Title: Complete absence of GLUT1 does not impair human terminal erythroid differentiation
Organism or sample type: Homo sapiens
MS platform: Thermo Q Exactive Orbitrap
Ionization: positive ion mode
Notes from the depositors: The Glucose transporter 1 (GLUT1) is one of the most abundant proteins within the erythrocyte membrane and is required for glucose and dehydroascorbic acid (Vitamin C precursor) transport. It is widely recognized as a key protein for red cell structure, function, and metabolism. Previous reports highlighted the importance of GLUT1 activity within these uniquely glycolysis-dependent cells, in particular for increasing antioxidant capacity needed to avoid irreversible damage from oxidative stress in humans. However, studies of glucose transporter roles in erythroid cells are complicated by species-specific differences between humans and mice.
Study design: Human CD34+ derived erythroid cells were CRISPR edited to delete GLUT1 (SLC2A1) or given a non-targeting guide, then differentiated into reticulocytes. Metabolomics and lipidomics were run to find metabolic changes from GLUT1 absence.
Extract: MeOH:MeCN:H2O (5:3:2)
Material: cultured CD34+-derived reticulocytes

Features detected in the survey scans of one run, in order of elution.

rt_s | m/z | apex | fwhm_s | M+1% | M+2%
122 | 166.063 | 2.1e4 | 8 | - | -
122 | 608.427 | 1.4e4 | 3 | - | -
123 | 701.558 | 3.1e5 | 8 | 37 | -
123 | 255.122 | 3.1e5 | 2 | - | -
123 | 356.243 | 2.8e5 | 2 | 23 | -
123 | 237.112 | 2.1e5 | 2 | - | -
123 | 209.117 | 1.9e5 | 2 | - | -
123 | 788.615 | 1.6e5 | 10 | 40 | 16
123 | 349.141 | 1.5e5 | 2 | - | -
123 | 247.130 | 1.3e5 | 2 | - | -
123 | 750.542 | 1.3e5 | 13 | 41 | -
123 | 265.179 | 1.0e5 | 2 | - | -
123 | 125.000 | 9.5e4 | 11 | - | -
123 | 796.619 | 9.4e4 | 8 | 55 | 16
123 | 546.352 | 9.4e4 | 3 | - | -
123 | 756.552 | 8.6e4 | 13 | 44 | -
123 | 480.212 | 7.9e4 | 2 | - | -
123 | 299.183 | 6.6e4 | 5 | - | -
123 | 792.588 | 6.4e4 | 10 | 62 | -
123 | 482.360 | 6.3e4 | 5 | - | -
123 | 295.310 | 5.9e4 | 2 | - | -
123 | 706.537 | 5.4e4 | 10 | - | -
123 | 242.211 | 4.4e4 | 2 | - | -
123 | 772.618 | 3.8e4 | 10 | - | -
123 | 714.506 | 3.2e4 | 8 | - | -
123 | 150.037 | 3.1e4 | 1 | - | -
123 | 762.601 | 3.0e4 | 12 | 47 | -
123 | 716.521 | 2.8e4 | 14 | - | -
123 | 321.204 | 1.7e4 | 5 | - | -
123 | 720.550 | 1.7e4 | 4 | - | -
123 | 269.211 | 1.5e4 | 9 | - | -
123 | 198.185 | 2.5e5 | 2 | - | -
123 | 286.310 | 2.2e5 | 4 | 21 | -
123 | 371.326 | 2.1e5 | 2 | 22 | -
123 | 355.149 | 1.6e5 | 2 | - | -
123 | 269.128 | 1.1e5 | 3 | 16 | -
123 | 417.308 | 8.4e4 | 2 | - | -
123 | 395.326 | 8.2e4 | 2 | - | -
123 | 90.977 | 7.0e4 | 1 | - | -
123 | 127.112 | 3.6e4 | 2 | - | -
123 | 305.172 | 3.1e4 | 4 | - | -
123 | 468.344 | 2.8e4 | 5 | - | -
123 | 372.347 | 2.7e4 | 4 | - | -
123 | 241.180 | 1.8e4 | 6 | - | -
123 | 194.154 | 1.5e4 | 3 | - | -
124 | 414.357 | 3.0e5 | 2 | 24 | -
124 | 73.066 | 4.9e4 | 1 | - | -
124 | 452.373 | 3.3e4 | 2 | - | -
124 | 394.295 | 2.9e4 | 2 | - | -
124 | 773.552 | 1.5e4 | 5 | - | -
124 | 284.331 | 2.1e5 | 3 | 23 | -
124 | 415.211 | 1.7e5 | 2 | 30 | -
124 | 437.193 | 1.4e5 | 2 | - | -
124 | 413.072 | 1.3e5 | 2 | 24 | -
124 | 315.156 | 7.9e4 | 3 | - | -
124 | 276.232 | 7.5e4 | 2 | - | -
124 | 373.080 | 7.5e4 | 2 | - | -
124 | 298.310 | 7.1e4 | 4 | 20 | -
124 | 235.133 | 6.4e4 | 2 | - | -
124 | 402.394 | 4.3e4 | 2 | - | -
124 | 391.090 | 4.2e4 | 1 | - | -
124 | 510.391 | 2.9e4 | 7 | - | -
124 | 316.224 | 2.8e4 | 2 | - | -
124 | 310.201 | 2.7e4 | 2 | - | -
124 | 423.322 | 2.6e4 | 2 | - | -
124 | 375.336 | 2.3e4 | 2 | - | -
124 | 289.673 | 2.1e4 | 3 | - | -
124 | 330.227 | 2.0e4 | 27 | - | -
124 | 307.311 | 1.9e4 | 2 | - | -
124 | 319.310 | 1.3e4 | 2 | - | -
124 | 205.017 | 1.0e4 | 2 | - | -
124 | 331.310 | 1.6e5 | 2 | 27 | -
124 | 327.337 | 9.5e4 | 2 | 19 | -
124 | 342.336 | 9.0e4 | 2 | - | -
124 | 339.154 | 8.7e4 | 3 | - | -
124 | 823.657 | 4.2e4 | 2 | 79 | -
124 | 436.148 | 2.9e4 | 2 | - | -
124 | 255.195 | 2.4e4 | 3 | - | -
124 | 227.200 | 2.2e4 | 2 | - | -
124 | 464.350 | 1.5e4 | 2 | - | -
125 | 382.295 | 1.3e5 | 2 | - | -
125 | 172.169 | 9.4e4 | 2 | - | -
125 | 440.409 | 7.9e4 | 2 | - | -
125 | 271.188 | 4.5e4 | 2 | - | -
125 | 379.368 | 4.0e4 | 2 | - | -
125 | 321.167 | 2.1e4 | 2 | - | -
125 | 350.291 | 1.3e4 | 3 | - | -
125 | 251.164 | 1.6e5 | 2 | - | -
125 | 404.277 | 7.9e4 | 2 | - | -
125 | 368.352 | 7.9e4 | 2 | 25 | -
125 | 373.295 | 2.6e4 | 2 | - | -
125 | 336.223 | 2.2e4 | 3 | - | -
125 | 221.151 | 2.1e4 | 2 | - | -
126 | 179.107 | 2.6e5 | 2 | - | -
126 | 413.287 | 8.1e4 | 2 | - | -
126 | 279.193 | 6.3e4 | 2 | - | -
126 | 491.297 | 4.3e4 | 2 | - | -
126 | 312.216 | 2.9e4 | 3 | - | -
126 | 330.264 | 2.1e4 | 4 | - | -
126 | 201.185 | 1.9e4 | 2 | - | -
